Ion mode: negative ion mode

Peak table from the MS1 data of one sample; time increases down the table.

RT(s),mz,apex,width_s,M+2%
734,170.836,2.6e1,7,-
734,164.838,8.1e0,5,-
734,118.936,7.1e0,4,-
734,145.936,6.4e0,4,-
735,445.234,1.8e1,8,-
735,178.979,8.1e0,3,-
735,123.902,7.1e0,3,-
735,117.927,3.2e1,13,-
735,134.893,2.7e1,4,-
735,162.845,1.7e1,4,-
736,160.848,2.4e1,5,-
736,125.878,2.4e1,9,-
736,114.940,1.3e1,7,-
736,134.989,1.0e1,5,-
736,311.175,2.2e1,6,-
736,168.842,1.7e1,4,-
737,170.833,2.1e1,6,-
737,144.926,1.3e1,4,-
737,178.981,7.7e0,3,-
738,160.843,2.0e1,4,-
738,125.929,1.5e1,3,-
738,151.878,6.1e0,5,-
739,163.869,9.1e0,5,-
739,188.855,7.1e0,4,-
739,169.888,6.1e0,4,-
740,485.287,2.5e1,6,-
740,445.243,1.2e1,5,-
740,157.871,4.8e0,6,-
741,197.806,2.6e1,7,-
741,112.987,1.1e1,14,-
741,297.157,5.1e0,7,-
742,249.147,3.1e0,4,-
742,485.278,2.5e1,6,-
742,168.988,4.1e0,4,-
742,128.877,3.0e0,3,-
743,147.893,3.0e0,4,-
743,136.890,2.2e1,10,-
743,102.947,1.7e1,7,-
744,101.930,8.5e0,8,-
744,176.865,5.1e0,6,-
745,125.879,1.8e1,9,-
745,144.931,8.1e0,3,-
745,129.937,4.1e0,5,-
746,832.453,6.1e0,4,-
747,150.912,5.1e0,4,-
748,134.990,8.1e0,4,-
748,113.925,5.1e0,4,-
748,126.935,4.1e0,4,-
748,125.930,1.3e1,7,-
749,195.812,2.3e1,13,-
749,164.844,9.8e0,5,-
749,145.928,6.3e0,5,-
749,168.836,1.9e1,4,-
750,163.864,6.1e0,4,-
750,137.009,3.6e1,26,-
750,162.988,1.3e1,5,-
751,125.877,2.1e1,9,-
751,144.916,9.6e0,3,-
751,134.895,2.9e1,11,-
752,118.929,1.2e1,5,-
752,707.474,6.2e0,5,-
752,265.152,8.8e0,4,-
753,197.809,2.6e1,7,-
753,197.868,8.1e0,6,-
753,293.186,4.2e0,8,-
753,136.897,1.4e1,6,-
754,160.845,2.4e1,4,-
754,153.872,8.5e0,11,-
754,103.919,5.1e0,3,-
754,445.243,1.7e1,7,-
754,125.928,1.5e1,5,-
754,182.860,5.5e0,3,-
755,216.864,1.0e1,4,-
755,134.992,1.3e1,4,-
755,265.149,1.1e1,4,-
756,127.868,1.6e1,3,-
756,125.933,1.4e1,4,-
756,200.858,9.1e0,7,-
756,208.829,8.4e0,8,-
757,206.974,1.6e1,4,-
757,127.873,1.1e1,4,-
758,170.837,3.0e1,23,-
758,199.851,1.6e1,6,-
759,183.022,8.1e0,4,-
759,114.932,1.3e1,5,-
759,542.721,5.1e0,3,-
760,125.873,2.2e1,3,-
760,114.936,1.4e1,19,-
760,118.994,6.1e0,6,-
761,162.840,2.0e1,10,-
761,101.935,7.1e0,8,-
761,118.906,6.6e0,4,-
761,300.879,6.1e0,6,-
762,117.929,3.1e1,26,-
762,174.834,2.0e1,4,-
762,144.919,7.5e0,5,-
762,297.159,3.0e0,4,-
762,197.809,3.1e1,9,-
762,170.834,2.3e1,8,-
762,134.990,8.5e0,5,-
762,229.019,4.1e0,5,-
763,102.947,1.6e1,3,-
763,205.851,5.1e0,4,-
763,176.834,4.9e0,6,-
764,125.877,2.0e1,4,-
764,118.930,1.3e1,2,-
764,293.179,6.5e0,5,-
765,153.874,7.1e0,4,-
766,195.816,1.4e1,7,-
766,188.852,7.9e0,7,-
766,177.846,5.1e0,4,-
767,195.812,2.2e1,4,-
767,174.866,1.2e1,5,-
768,101.932,8.8e0,4,-
768,164.840,5.0e0,5,-
770,161.865,1.3e1,8,-
770,102.952,1.3e1,6,-
770,118.933,8.1e0,4,-
771,309.177,2.8e1,10,-
771,197.811,2.5e1,10,-
771,205.842,4.1e0,4,-
771,325.191,1.1e1,10,-
772,405.274,2.2e1,5,-
772,178.982,8.8e0,16,-
772,208.831,5.4e0,4,-
772,137.011,3.3e1,37,-
772,146.941,9.1e0,10,-
772,173.876,5.1e0,3,-
773,162.838,2.1e1,8,-
773,486.290,1.9e1,3,-
773,117.925,2.4e1,4,-
774,114.937,1.6e1,9,-
774,134.989,4.1e0,6,-
774,172.862,8.1e0,2,-
775,136.897,1.7e1,8,-
775,162.845,1.5e1,6,-
776,172.833,2.9e1,8,-
776,102.942,2.1e1,7,-
776,206.971,9.9e0,7,-
776,481.242,8.1e0,3,-
777,199.852,2.3e1,6,-
777,144.921,1.2e1,5,-
777,205.840,5.1e0,6,-
778,218.864,4.2e0,2,-
778,206.974,1.5e1,6,-
779,141.871,6.2e0,4,-
779,104.927,4.1e0,3,-
779,118.993,6.1e0,7,-
779,429.806,5.1e0,6,-
780,162.988,6.1e0,3,-
780,162.843,1.7e1,6,-
780,263.167,1.7e1,3,-
780,159.867,9.1e0,3,-
780,113.927,7.1e0,14,-
780,187.847,5.1e0,4,-
781,170.835,2.9e1,7,-
781,299.262,1.5e1,4,-
781,112.990,8.1e0,3,-
782,368.976,3.0e0,5,-
782,120.905,7.1e0,5,-
782,164.839,7.1e0,6,-
783,481.252,7.1e0,4,-
783,189.849,5.2e0,4,-
783,188.851,5.1e0,5,-
783,183.017,9.1e0,4,-
783,487.316,5.2e0,6,-
784,174.827,1.6e1,3,-
784,161.867,9.1e0,5,-
784,125.872,1.4e1,8,-
785,113.925,5.1e0,4,-
785,136.892,2.0e1,10,-
785,192.918,3.0e0,4,-
786,197.809,1.8e1,4,-
786,518.956,6.1e0,3,-
787,134.986,9.5e0,6,-
787,117.928,3.1e1,12,-
788,199.853,2.1e1,7,-
788,101.931,1.5e1,3,-
788,126.934,4.7e0,4,-
790,161.874,1.0e1,4,-
790,160.844,1.7e1,4,-
790,312.172,1.0e1,6,-
790,353.213,7.1e0,5,-
791,117.932,2.4e1,4,-
791,136.892,1.6e1,3,-
791,339.203,7.9e0,4,-
791,128.930,6.4e0,8,-
791,200.853,1.1e1,5,-
791,118.931,8.6e0,5,-
791,344.860,5.7e0,5,-
792,170.836,2.9e1,5,-
792,135.897,7.1e0,4,-
792,210.828,4.1e0,6,-
792,102.949,1.6e1,4,-
792,114.937,1.4e1,6,-
792,162.842,1.3e1,3,-
792,101.938,1.2e1,3,-
793,127.875,1.2e1,6,-
794,160.849,1.4e1,6,-
794,183.016,1.3e1,5,-
794,325.176,1.3e1,5,-
794,125.875,1.0e1,4,-
794,264.172,7.3e0,4,-
795,125.931,1.5e1,4,-
795,274.798,4.1e0,5,-
795,117.929,3.3e1,5,-
795,161.862,1.3e1,4,-
796,162.846,1.8e1,4,-
796,153.877,7.1e0,5,-
796,216.856,1.5e1,4,-
796,123.898,5.1e0,3,-
797,293.189,1.1e1,7,-
797,759.469,7.1e0,4,-
798,134.893,2.8e1,7,-
798,112.989,1.1e1,8,-
799,707.490,9.1e0,4,-
800,816.536,6.1e0,5,-
800,309.171,2.0e1,5,-
800,162.841,1.4e1,12,-
800,200.862,1.4e1,4,-
800,103.917,4.1e0,3,-
800,120.910,4.1e0,3,-
801,405.268,3.1e1,7,-
801,122.899,3.0e0,4,-
801,197.811,1.7e1,6,-
802,127.870,9.4e0,6,-
802,168.839,2.0e1,12,-
803,199.854,2.4e1,7,-
803,199.799,6.1e0,4,-
804,114.939,1.6e1,6,-
804,164.854,5.1e0,3,-
804,184.861,7.1e0,4,-
804,119.919,4.1e0,5,-
804,264.172,3.0e0,5,-
805,125.874,1.1e1,8,-
805,202.927,4.1e0,4,-
805,134.992,4.1e0,3,-
805,1002.218,3.0e0,5,-
805,136.897,2.0e1,8,-
805,160.841,1.2e1,5,-
806,137.011,2.7e1,11,-
806,681.457,6.7e0,9,-
806,405.273,2.7e1,7,-
806,120.903,5.1e0,8,-
806,465.300,5.1e0,4,-
808,311.170,2.5e1,4,-
808,101.927,1.0e1,6,-
808,162.984,9.1e0,11,-
808,172.833,2.3e1,3,-
809,174.833,1.2e1,4,-
810,174.869,2.1e1,5,-
810,170.837,3.4e1,11,-
810,486.287,2.3e1,6,-
810,199.856,1.7e1,4,-
810,151.877,4.1e0,5,-
811,112.985,1.0e1,19,-
812,146.942,3.0e0,5,-
812,172.833,2.8e1,3,-
812,168.838,1.8e1,6,-
813,176.859,9.1e0,7,-
813,312.167,6.1e0,5,-
813,162.839,8.1e0,3,-
813,316.865,5.1e0,5,-
814,174.839,1.6e1,5,-
814,112.989,9.1e0,7,-
814,118.015,4.1e0,4,-
814,159.877,1.1e1,4,-
814,118.989,5.1e0,7,-
815,172.838,2.9e1,8,-
815,135.894,6.1e0,4,-
816,199.857,2.5e1,6,-
816,125.929,1.8e1,5,-
816,174.829,1.3e1,8,-
817,144.922,1.2e1,3,-
817,120.898,6.7e0,6,-
817,196.855,3.0e0,5,-
817,136.889,1.9e1,3,-
817,200.859,1.5e1,4,-
818,293.185,1.1e1,3,-
818,206.827,5.1e0,6,-
818,101.936,1.5e1,9,-
819,405.275,2.6e1,4,-
819,153.872,6.1e0,7,-
819,201.848,6.1e0,3,-
819,178.982,5.1e0,5,-
820,174.868,2.2e1,5,-
820,421.231,9.1e0,4,-
820,137.009,2.7e1,9,-
820,162.840,1.3e1,4,-
821,160.842,1.5e1,9,-
821,184.871,5.5e0,3,-
822,142.942,5.1e0,4,-
822,102.941,1.1e1,4,-
822,118.905,7.1e0,7,-
823,172.834,3.2e1,15,-
823,168.842,2.6e1,15,-
823,112.986,1.0e1,13,-
823,406.276,9.1e0,4,-
823,113.929,1.1e1,6,-
823,176.829,5.7e0,4,-
824,170.838,3.3e1,9,-
824,176.866,7.3e0,9,-
825,161.865,1.1e1,4,-
825,135.895,7.5e0,5,-
826,117.928,3.3e1,9,-
826,162.843,1.2e1,5,-
826,486.289,1.1e1,8,-
826,118.930,1.1e1,7,-
826,293.181,1.4e1,6,-
826,128.923,7.1e0,7,-
826,429.814,4.1e0,5,-
827,405.274,2.5e1,6,-
827,174.867,1.6e1,5,-
827,311.173,1.4e1,4,-
827,707.469,1.3e1,4,-
827,123.904,6.1e0,5,-
827,129.937,4.6e0,6,-
828,101.934,1.6e1,3,-
828,208.819,8.5e0,4,-
828,137.877,2.3e0,5,-
829,210.823,1.3e1,3,-
829,197.809,1.2e1,3,-
829,170.837,3.6e1,12,-
830,713.198,1.0e1,4,-
830,332.818,5.1e0,4,-
831,137.009,2.3e1,10,-
831,114.941,1.8e1,3,-
832,183.017,1.1e1,5,-
833,113.933,1.0e1,6,-
833,208.828,1.2e1,3,-
834,199.856,2.7e1,8,-
834,743.481,9.1e0,4,-
834,234.822,7.1e0,5,-
835,325.190,2.7e1,4,-
835,160.845,1.0e1,5,-
835,134.892,3.4e1,3,-
835,925.229,5.1e0,7,-
836,125.929,2.4e1,24,-
837,199.852,3.5e1,10,-
837,137.012,2.1e1,5,-
837,101.930,1.5e1,6,-
837,123.903,9.1e0,5,-
838,486.283,1.3e1,8,-
838,162.842,1.2e1,6,-
838,429.297,5.1e0,5,-
838,125.875,5.1e0,5,-
838,739.453,4.1e0,4,-
839,182.863,5.4e0,5,-
839,176.824,5.1e0,5,-
839,127.875,5.1e0,4,-
840,136.886,2.2e1,5,-
840,199.856,2.3e1,3,-
840,118.900,9.1e0,7,-
840,163.860,5.4e0,4,-
841,183.011,6.1e0,4,-
842,707.465,1.9e1,7,-
842,713.185,1.1e1,9,-
843,144.928,1.5e1,4,-
843,479.356,5.1e0,4,-
843,101.934,1.6e1,10,-
844,405.274,2.4e1,8,-
844,159.878,8.1e0,7,-
845,174.832,1.6e1,4,-
845,113.930,1.1e1,9,-
845,197.812,1.0e1,3,-
846,137.009,2.2e1,15,-
846,311.171,9.1e0,4,-
846,201.858,8.1e0,6,-
846,339.200,1.1e1,6,-
846,197.858,9.1e0,5,-
846,714.205,8.1e0,6,-
847,326.185,1.0e1,4,-
847,113.926,1.2e1,5,-
847,135.891,8.1e0,8,-
847,125.874,6.1e0,4,-
848,200.858,2.0e1,12,-
848,114.937,1.9e1,4,-
848,172.829,2.0e1,3,-
849,199.806,8.1e0,4,-
849,176.830,5.1e0,4,-
849,688.577,4.1e0,2,-
850,174.862,1.8e1,6,-
850,447.254,1.2e1,6,-
850,911.520,4.1e0,4,-
850,178.871,6.1e0,5,-
851,713.199,1.3e1,5,-
851,114.934,2.2e1,8,-
851,216.851,1.3e1,6,-
851,174.829,1.1e1,3,-
851,208.825,1.0e1,6,-
851,182.861,6.1e0,5,-
852,118.929,9.3e0,8,-
853,162.847,6.1e0,5,-
853,293.179,1.7e1,7,-
853,123.905,1.1e1,5,-
853,184.868,9.1e0,4,-
853,175.864,4.6e0,5,-
854,199.854,2.9e1,9,-
854,162.841,1.2e1,8,-
854,270.884,6.1e0,5,-
